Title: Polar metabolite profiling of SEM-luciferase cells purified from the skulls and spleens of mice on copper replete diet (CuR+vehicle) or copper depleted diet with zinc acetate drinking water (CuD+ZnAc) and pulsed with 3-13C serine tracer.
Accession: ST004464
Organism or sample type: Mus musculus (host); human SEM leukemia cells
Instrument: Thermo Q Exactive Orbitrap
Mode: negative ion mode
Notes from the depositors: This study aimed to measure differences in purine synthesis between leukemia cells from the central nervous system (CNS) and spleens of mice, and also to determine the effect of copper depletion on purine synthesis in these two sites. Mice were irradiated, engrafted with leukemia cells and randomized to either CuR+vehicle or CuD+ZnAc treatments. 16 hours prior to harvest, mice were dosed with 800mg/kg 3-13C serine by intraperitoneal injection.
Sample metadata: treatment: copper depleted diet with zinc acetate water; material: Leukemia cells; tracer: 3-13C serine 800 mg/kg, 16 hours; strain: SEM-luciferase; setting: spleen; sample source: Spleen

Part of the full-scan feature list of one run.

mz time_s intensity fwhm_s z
227.202 475 3.8e5 11 -
168.985 475 3.7e5 18 -
199.992 475 3.7e5 15 -
275.014 475 3.5e5 15 -
128.011 475 3.1e5 18 -
166.015 475 3.1e5 7 -
98.490 475 2.3e5 7 -
293.966 475 2.3e5 8 -
255.234 476 2.4e6 30 -
432.026 476 1.7e6 14 1
110.991 476 1.5e6 33 -
335.063 476 1.2e6 17 -
326.189 476 1.2e6 29 -
461.076 476 9.2e5 13 -
125.018 476 8.3e5 17 -
242.177 476 6.4e5 21 -
212.076 476 5.7e5 18 -
262.066 476 3.6e5 17 -
362.043 476 3.2e5 11 -
199.171 476 3.2e5 13 -
86.025 476 2.4e5 10 -
199.025 476 2.4e5 9 -
435.080 477 3.1e6 16 -
232.984 477 2.8e6 19 -
383.987 477 1.4e6 10 -
136.041 477 8.7e5 18 -
249.062 477 6.3e5 11 -
116.036 477 5.5e5 21 -
114.056 477 5.2e5 14 -
229.036 477 4.5e5 11 -
142.981 477 3.5e5 15 -
345.029 477 3.5e5 10 -
441.090 477 3.3e5 8 -
303.968 477 3.2e5 11 -
96.009 477 3.0e5 13 -
98.025 477 2.9e5 14 -
109.041 477 2.9e5 8 -
401.059 477 2.6e5 16 -
138.986 479 2.0e6 29 -
234.981 479 1.2e6 21 -
347.044 479 1.1e6 13 -
331.050 479 9.4e5 14 -
134.048 479 9.2e5 13 -
165.020 479 8.4e5 16 -
336.329 479 6.7e5 17 -
419.066 479 5.9e5 11 -
76.970 479 5.8e5 18 -
445.045 479 5.8e5 6 -
100.041 479 4.7e5 16 -
368.040 479 3.0e5 5 -
203.020 480 2.1e6 13 -
218.031 480 1.9e6 29 -
349.043 480 8.8e5 17 -
544.071 480 7.3e5 6 -
449.076 480 6.6e5 13 -
538.084 480 6.3e5 9 -
366.041 480 5.3e5 5 -
250.029 480 4.6e5 19 -
96.978 480 4.0e5 13 -
390.050 480 3.6e5 8 -
391.034 481 1.6e6 18 -
102.020 481 1.0e6 14 -
205.036 481 7.5e5 6 -
256.237 481 5.0e5 9 -
89.025 482 2.4e6 17 -
283.265 482 1.4e6 28 -
429.050 482 1.2e6 9 -
303.466 482 1.1e6 14 -
608.162 482 1.1e6 5 -
421.064 482 1.0e6 11 -
122.991 482 9.8e5 21 -
572.003 482 5.7e5 8 -
110.025 482 5.6e5 19 -
471.072 483 3.0e6 13 -
365.038 483 2.1e6 17 -
189.004 483 2.1e6 30 -
540.055 483 1.3e6 5 -
393.050 484 2.5e6 10 -
389.035 484 1.5e6 8 -
838.141 487 3.2e6 15 -
86.001 487 2.2e6 6 -
79.957 488 1.3e6 11 -
499.053 489 2.2e6 6 -
570.999 490 2.4e6 23 -
86.001 491 3.4e6 21 -
406.010 492 2.0e6 18 -
131.035 495 2.7e6 31 -
83.014 496 2.9e6 54 -
375.004 498 3.3e6 31 -
253.003 498 3.3e6 32 -
117.008 499 2.8e6 32 -
73.030 500 2.0e6 33 -
501.218 502 2.7e6 36 -
91.717 503 2.3e6 32 -
175.343 505 1.7e6 17 -
487.202 508 2.4e6 38 -
140.983 508 1.7e6 11 -
571.055 508 1.6e6 16 -
409.100 510 1.7e6 23 -
128.007 512 2.1e6 21 -
175.077 512 2.1e6 10 -
174.984 513 2.5e6 11 -
283.265 514 1.8e6 173 -
349.043 515 1.8e6 11 -
91.717 515 1.6e6 13 -
406.010 518 3.5e6 17 -
136.994 518 1.4e6 9 -
80.965 519 3.6e6 171 -
665.120 519 3.1e6 9 -
305.053 519 3.1e6 34 -
152.990 519 2.6e6 15 -
229.977 519 2.0e6 14 -
293.052 519 1.1e6 9 -
491.085 519 9.7e5 6 -
323.063 520 3.5e6 24 -
321.048 520 2.7e6 22 -
189.004 520 1.7e6 7 -
217.036 520 1.4e6 25 -
460.108 520 1.1e6 7 -
350.977 520 9.9e5 49 -
116.983 520 8.4e5 63 -
174.014 520 7.3e5 19 -
74.025 521 2.8e6 14 -
535.128 521 2.6e6 16 1
461.076 521 1.7e6 25 -
652.119 521 1.7e6 10 -
98.967 521 1.4e6 70 -
245.031 521 1.3e6 18 -
364.993 521 9.7e5 21 -
157.022 522 2.8e6 11 -
152.060 522 2.3e6 13 -
175.050 522 1.8e6 9 -
247.047 522 1.7e6 19 -
146.053 522 1.4e6 6 -
145.062 522 1.4e6 13 -
365.038 522 1.1e6 13 -
511.068 522 1.0e6 9 -
287.042 522 9.6e5 8 -
125.025 522 9.0e5 7 -
397.966 522 8.5e5 38 -
259.047 522 7.8e5 14 -
233.031 522 6.8e5 19 -
344.061 523 3.5e6 11 -
391.088 523 1.8e6 23 -
147.043 523 1.1e6 9 -
171.030 523 7.4e5 22 -
289.030 523 5.4e5 37 -
168.029 524 1.9e6 14 -
135.946 524 1.4e6 22 -
216.016 524 1.1e6 14 -
353.010 524 7.7e5 10 -
389.035 526 1.2e6 37 -
108.043 526 1.1e6 9 -
489.071 526 6.4e5 19 -
279.000 527 1.0e6 23 -
732.141 527 9.6e5 15 -
377.043 527 6.8e5 19 -
515.233 527 6.8e5 11 -
507.081 527 6.1e5 11 -
104.036 528 2.5e6 14 -
159.030 528 1.6e6 36 -
142.981 528 1.3e6 48 -
168.043 528 1.3e6 23 -
307.990 528 8.9e5 38 -
308.982 528 7.2e5 24 -
126.986 528 7.1e5 38 -
483.107 528 5.9e5 8 -
288.918 528 5.5e5 7 -
122.986 528 4.2e5 23 -
358.092 529 1.5e6 14 -
169.015 529 9.7e5 19 -
437.022 529 5.9e5 13 -
158.018 529 4.6e5 18 -
571.000 530 2.7e6 24 -
110.991 530 2.2e6 124 -
412.064 530 1.3e6 15 -
392.053 530 1.2e6 32 -
426.940 530 9.6e5 14 -
228.997 530 7.4e5 16 -
276.037 530 4.9e5 7 -
349.060 530 4.8e5 17 -
175.051 531 1.0e6 14 -
401.018 531 8.0e5 11 -
345.003 531 7.2e5 11 -
183.971 531 6.9e5 18 -
276.988 531 4.8e5 26 -
393.050 532 3.6e6 42 1
330.046 532 2.9e6 13 1
160.062 532 2.8e6 13 -
244.060 532 2.5e6 30 -
272.090 532 2.2e6 38 -
201.022 532 1.4e6 21 -
326.189 532 1.1e6 104 -
361.023 532 8.5e5 21 -
114.020 532 7.4e5 19 -
308.063 532 6.5e5 7 -
335.064 532 6.2e5 15 -
687.130 532 3.8e5 11 -
182.059 534 3.3e6 30 -
376.043 534 2.0e6 30 -
174.965 534 1.3e6 14 -
550.119 534 9.4e5 15 -
197.003 534 5.9e5 31 -
193.008 534 5.1e5 34 -
131.083 535 3.5e6 16 -
174.089 535 2.6e6 15 -
300.050 535 1.7e6 16 -
197.978 535 1.4e6 18 -
261.062 535 1.2e6 38 -
336.329 535 1.0e6 99 -
174.996 535 9.6e5 7 -
203.020 535 5.6e5 17 -
88.041 536 1.8e6 31 -
154.012 536 1.1e6 8 -
197.996 536 1.0e6 20 -
153.990 536 9.0e5 13 -
219.015 536 6.8e5 23 -
226.084 536 5.4e5 15 -
222.485 536 4.9e5 44 -
100.004 536 3.3e5 20 -
297.154 537 1.4e6 107 -
172.959 537 9.0e5 6 -
396.973 537 7.4e5 10 -
394.065 537 6.7e5 26 -
137.025 537 6.6e5 16 -
701.074 537 6.6e5 9 -
166.055 537 6.2e5 25 -
229.987 537 5.6e5 30 -
862.159 537 5.3e5 11 -
83.025 537 4.9e5 40 -
236.998 537 4.7e5 33 -
143.108 537 3.9e5 25 -
525.038 538 2.6e6 15 1
88.004 538 1.4e6 107 -
686.126 538 1.3e6 9 -
453.090 538 1.1e6 26 -
205.036 538 1.0e6 14 -
129.031 538 6.1e5 52 -
109.041 538 3.9e5 74 -
541.012 538 3.2e5 10 -
409.010 538 2.8e5 17 -
105.997 538 2.8e5 7 -
197.979 539 1.5e6 33 -
227.962 539 1.2e6 24 -
229.960 539 1.2e6 37 -
197.057 539 7.2e5 13 -
315.043 539 7.1e5 13 -
402.050 539 5.8e5 22 -
260.072 539 5.5e5 6 -
152.013 539 4.5e5 16 -
101.061 539 2.9e5 11 -
153.991 540 8.2e5 31 -
252.526 540 7.5e5 11 -
153.992 540 7.3e5 18 -
173.046 540 5.1e5 20 -
252.022 540 4.5e5 17 -
342.001 540 3.0e5 8 -
102.020 540 2.8e5 5 -
167.035 540 2.7e5 17 -
175.040 542 1.0e6 10 -
369.022 542 8.5e5 10 -
309.062 542 4.5e5 7 -
227.202 542 4.3e5 26 -
286.051 542 3.7e5 6 -
231.957 542 3.2e5 23 -
154.981 542 2.6e5 15 -
675.074 543 1.6e6 10 -
177.993 543 1.0e6 16 -
355.998 543 1.0e6 13 -
242.177 543 7.1e5 162 -
446.035 543 5.6e5 15 -
495.082 543 5.3e5 30 -
166.015 543 4.9e5 26 -
566.981 543 4.5e5 14 -
678.081 543 4.5e5 14 -
144.997 543 4.0e5 20 -
199.025 543 3.1e5 25 -
153.946 543 2.7e5 11 -
170.995 543 2.2e5 8 -
343.021 544 1.5e6 9 -
259.985 544 1.3e6 89 -
297.884 544 1.2e6 39 -
558.067 544 6.0e5 9 -
405.069 544 6.0e5 16 -
427.960 544 5.4e5 16 -
108.004 544 5.4e5 48 -
477.071 544 4.4e5 20 -
201.041 544 4.1e5 38 -
528.042 544 3.7e5 9 -
393.069 544 2.8e5 14 -
356.994 545 2.5e6 13 1
192.989 545 9.5e5 10 -
189.041 545 5.6e5 32 -
289.021 545 2.9e5 11 -
107.996 545 2.1e5 10 -
175.995 546 2.6e6 14 2
295.886 546 1.5e6 40 -
345.046 546 3.3e5 18 -
243.052 546 2.7e5 15 -
381.033 546 2.5e5 8 -
199.062 546 2.0e5 9 -
267.073 547 1.5e6 18 -
213.002 547 1.2e6 36 -
423.080 547 4.7e5 24 -
369.985 547 4.1e5 9 -
467.087 547 2.5e5 14 -
89.025 549 3.1e6 20 -
176.994 549 1.6e6 15 -
385.017 549 5.5e5 13 -
717.069 549 3.2e5 10 -
520.016 549 3.1e5 8 -
124.994 549 3.0e5 8 -
335.018 549 2.3e5 11 -
381.047 550 1.4e6 21 -
511.076 550 5.6e5 7 -
163.074 550 3.6e5 21 -
374.055 550 3.2e5 10 -
275.980 550 2.7e5 11 -
397.000 550 2.5e5 10 -
298.157 550 2.4e5 14 -
152.996 550 2.1e5 9 -
218.031 551 3.0e6 53 -
386.067 551 1.4e6 33 1
78.959 551 1.0e6 17 -
327.035 551 8.0e5 18 -
219.052 551 6.1e5 22 -
374.088 551 5.4e5 26 -
284.269 551 4.2e5 53 -
523.077 551 3.7e5 10 -
471.027 551 2.2e5 8 -
155.036 551 2.2e5 9 -
249.063 552 1.3e6 20 -
154.015 552 9.6e5 103 -
362.994 552 3.3e5 20 -
529.086 552 2.6e5 14 -
487.102 553 1.0e6 13 1
178.993 553 5.9e5 15 -
333.020 553 4.3e5 17 -
341.110 553 2.9e5 11 -
429.060 554 3.0e6 16 1
156.031 554 3.5e5 54 -
129.056 554 2.2e5 11 -
186.953 555 7.9e5 15 -
135.046 555 4.3e5 26 -
499.062 555 4.2e5 17 -
91.022 555 3.6e5 25 -
345.012 555 2.5e5 10 -
197.984 557 2.2e6 16 -
172.998 557 1.9e6 13 -
78.959 557 9.7e5 14 -
295.068 557 7.7e5 18 -
395.029 557 4.0e5 25 -
853.058 557 3.6e5 10 -
196.980 557 3.1e5 14 -
183.030 557 3.0e5 9 -
348.999 558 1.7e6 12 1
127.999 558 1.5e6 52 -
197.997 558 1.2e6 29 -
448.006 558 1.1e6 14 -
197.979 558 1.0e6 40 -
164.057 558 1.0e6 26 -
290.969 558 1.0e6 14 -
418.045 558 5.1e5 15 -
225.041 558 4.3e5 46 -
335.044 558 4.0e5 43 -
198.005 558 3.0e5 14 -
112.041 558 2.4e5 13 -
90.028 558 2.0e5 7 -
265.057 559 1.9e6 17 1
173.996 559 7.5e5 14 -
533.068 559 7.3e5 14 -
584.126 559 3.5e5 17 -
219.035 559 3.5e5 26 -
517.213 559 3.3e5 17 -
147.020 559 2.9e5 29 -
205.000 559 2.8e5 25 -
113.005 559 2.8e5 18 -
112.004 559 2.2e5 16 -
217.017 560 1.3e6 20 -
191.011 560 1.2e6 28 -
129.014 560 9.1e5 13 -
396.972 560 5.1e5 96 -
175.088 560 4.3e5 10 -
134.048 561 2.3e6 48 1
515.058 561 1.6e6 13 1
275.042 561 1.1e6 47 -
640.035 561 8.0e5 13 -
502.982 561 6.1e5 18 -
170.010 561 4.8e5 18 -
258.039 561 4.7e5 10 -
144.031 561 4.6e5 33 -
436.056 561 3.7e5 9 -
269.213 561 3.6e5 78 -
129.058 561 2.9e5 21 -
538.085 561 2.5e5 8 -
154.985 561 2.5e5 9 -
402.063 562 3.1e6 17 -
152.981 562 3.1e6 26 -
411.050 562 2.0e6 21 1
131.024 562 1.5e6 24 -
